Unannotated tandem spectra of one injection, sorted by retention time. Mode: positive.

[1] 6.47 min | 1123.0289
peaks:
  - [110.0729, 59.8]
  - [120.0797, 100.0]
  - [129.1023, 42.2]
  - [153.1019, 34.3]
  - [159.0928, 33.5]
  - [189.0835, 34.8]
  - [191.1182, 31.9]
  - [199.0716, 31.3]
  - [201.1060, 42.6]
  - [217.0854, 30.4]
  - [229.0986, 76.3]
  - [237.1238, 38.3]
  - [251.1507, 32.2]
  - [272.1049, 38.2]
  - [341.1466, 58.5]
  - [358.1721, 41.1]
  - [376.1691, 85.0]
  - [377.1635, 39.8]

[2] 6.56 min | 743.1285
peaks:
  - [102.0526, 25.4]
  - [120.0787, 55.7]
  - [129.1033, 100.0]
  - [136.0744, 60.2]
  - [159.0887, 64.2]
  - [173.1284, 26.3]
  - [188.1054, 36.6]
  - [201.1210, 24.2]
  - [211.1495, 32.8]
  - [216.0948, 24.8]
  - [217.0859, 30.3]
  - [223.1598, 26.7]
  - [231.0685, 27.8]
  - [239.1120, 24.2]
  - [240.1485, 27.5]
  - [244.1376, 28.4]
  - [284.1689, 28.2]
  - [312.1575, 25.2]

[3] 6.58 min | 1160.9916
peaks:
  - [120.0787, 53.8]
  - [129.1020, 100.0]
  - [159.0912, 31.2]
  - [187.1070, 34.1]
  - [215.1023, 38.6]
  - [216.1437, 20.0]
  - [228.1716, 26.2]
  - [229.1143, 21.7]
  - [233.1675, 22.6]
  - [243.1321, 37.1]
  - [244.0933, 33.3]
  - [261.1605, 25.7]
  - [356.2302, 22.2]
  - [360.2120, 18.5]
  - [390.2004, 18.5]
  - [415.1491, 18.9]
  - [576.3112, 21.7]
  - [598.3619, 18.6]

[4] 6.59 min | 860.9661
peaks:
  - [110.0732, 30.8]
  - [129.1010, 91.7]
  - [130.0712, 37.3]
  - [136.0759, 100.0]
  - [137.0802, 29.0]
  - [143.1149, 27.4]
  - [159.0906, 100.0]
  - [166.0852, 32.9]
  - [171.0787, 28.5]
  - [183.1481, 35.5]
  - [231.1165, 30.3]
  - [282.1409, 30.3]
  - [283.1411, 30.0]
  - [297.1571, 28.2]
  - [301.1211, 32.1]
  - [343.1480, 33.7]
  - [378.1795, 27.4]
  - [403.1616, 27.7]

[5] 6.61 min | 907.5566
peaks:
  - [110.0715, 30.0]
  - [120.0797, 28.6]
  - [127.0897, 24.7]
  - [129.1018, 100.0]
  - [136.0779, 58.0]
  - [141.1024, 23.7]
  - [143.1150, 23.5]
  - [145.1018, 22.4]
  - [159.0885, 25.1]
  - [171.1120, 44.2]
  - [207.1146, 41.6]
  - [213.0942, 22.4]
  - [215.1413, 24.3]
  - [231.0589, 25.1]
  - [244.1340, 23.4]
  - [260.0976, 22.6]
  - [284.1601, 37.2]
  - [415.1777, 25.7]

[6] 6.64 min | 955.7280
peaks:
  - [110.0729, 28.1]
  - [120.0808, 100.0]
  - [129.1035, 58.2]
  - [142.1038, 27.9]
  - [159.0876, 48.4]
  - [186.1249, 25.4]
  - [199.0700, 25.0]
  - [201.0666, 28.7]
  - [201.1049, 25.2]
  - [209.1062, 30.6]
  - [217.0852, 27.1]
  - [228.1446, 26.7]
  - [229.1018, 25.2]
  - [240.1402, 24.8]
  - [255.1478, 25.6]
  - [372.1588, 24.8]
  - [531.2379, 25.0]
  - [627.7051, 25.0]

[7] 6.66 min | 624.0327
peaks:
  - [393.9688, 3.5]
  - [413.9753, 2.3]
  - [415.9708, 2.7]
  - [455.9880, 3.1]
  - [475.9937, 3.1]
  - [477.9890, 6.6]
  - [540.0074, 13.1]
  - [558.0148, 5.6]
  - [622.0294, 100.0]
  - [624.0349, 2.6]

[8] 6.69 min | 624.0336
peaks:
  - [351.9602, 2.0]
  - [393.9700, 4.2]
  - [413.9769, 2.3]
  - [415.9737, 2.2]
  - [455.9850, 2.8]
  - [475.9958, 3.7]
  - [477.9881, 5.6]
  - [540.0070, 14.4]
  - [558.0174, 5.1]
  - [622.0290, 100.0]
  - [624.0323, 2.8]

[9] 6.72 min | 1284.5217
peaks:
  - [110.0715, 29.3]
  - [120.0795, 100.0]
  - [129.1020, 91.8]
  - [136.0749, 57.1]
  - [141.0982, 31.8]
  - [152.0544, 37.1]
  - [171.1169, 27.8]
  - [185.0556, 37.8]
  - [185.1662, 28.4]
  - [189.1239, 34.9]
  - [226.1173, 28.0]
  - [243.1417, 26.7]
  - [284.1263, 28.0]
  - [325.1927, 36.2]
  - [730.9004, 32.2]
  - [767.9254, 26.9]
  - [824.0054, 32.9]
  - [1104.6194, 32.0]

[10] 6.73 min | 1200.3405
peaks:
  - [110.0719, 36.6]
  - [120.0798, 53.2]
  - [129.1008, 65.0]
  - [130.0655, 36.6]
  - [136.0741, 36.4]
  - [159.0922, 100.0]
  - [171.1157, 41.3]
  - [183.1507, 49.1]
  - [211.1467, 41.7]
  - [213.0839, 37.2]
  - [216.0868, 31.3]
  - [216.1370, 34.6]
  - [219.1345, 35.0]
  - [226.1535, 34.4]
  - [240.1029, 37.8]
  - [268.1212, 30.7]
  - [270.1334, 36.6]
  - [286.1424, 34.8]

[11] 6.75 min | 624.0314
peaks:
  - [393.9696, 3.7]
  - [413.9739, 2.7]
  - [415.9728, 2.6]
  - [455.9873, 3.0]
  - [475.9925, 3.7]
  - [477.9884, 5.4]
  - [540.0070, 15.7]
  - [558.0179, 4.8]
  - [622.0292, 100.0]
  - [624.0341, 2.6]

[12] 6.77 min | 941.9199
peaks:
  - [120.0798, 100.0]
  - [121.0845, 26.9]
  - [129.1026, 78.6]
  - [136.0765, 35.3]
  - [157.0991, 25.3]
  - [173.1285, 27.3]
  - [187.1446, 26.4]
  - [199.1074, 32.9]
  - [201.1228, 29.2]
  - [215.1401, 39.2]
  - [216.0979, 30.9]
  - [242.1503, 36.4]
  - [259.1070, 45.4]
  - [286.1395, 25.1]
  - [345.1431, 25.0]
  - [356.1489, 27.3]
  - [716.4429, 30.1]
  - [716.9439, 31.8]

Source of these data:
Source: Homo sapiens
MS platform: maXis
Sample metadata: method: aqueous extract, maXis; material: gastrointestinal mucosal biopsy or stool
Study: Human dataset
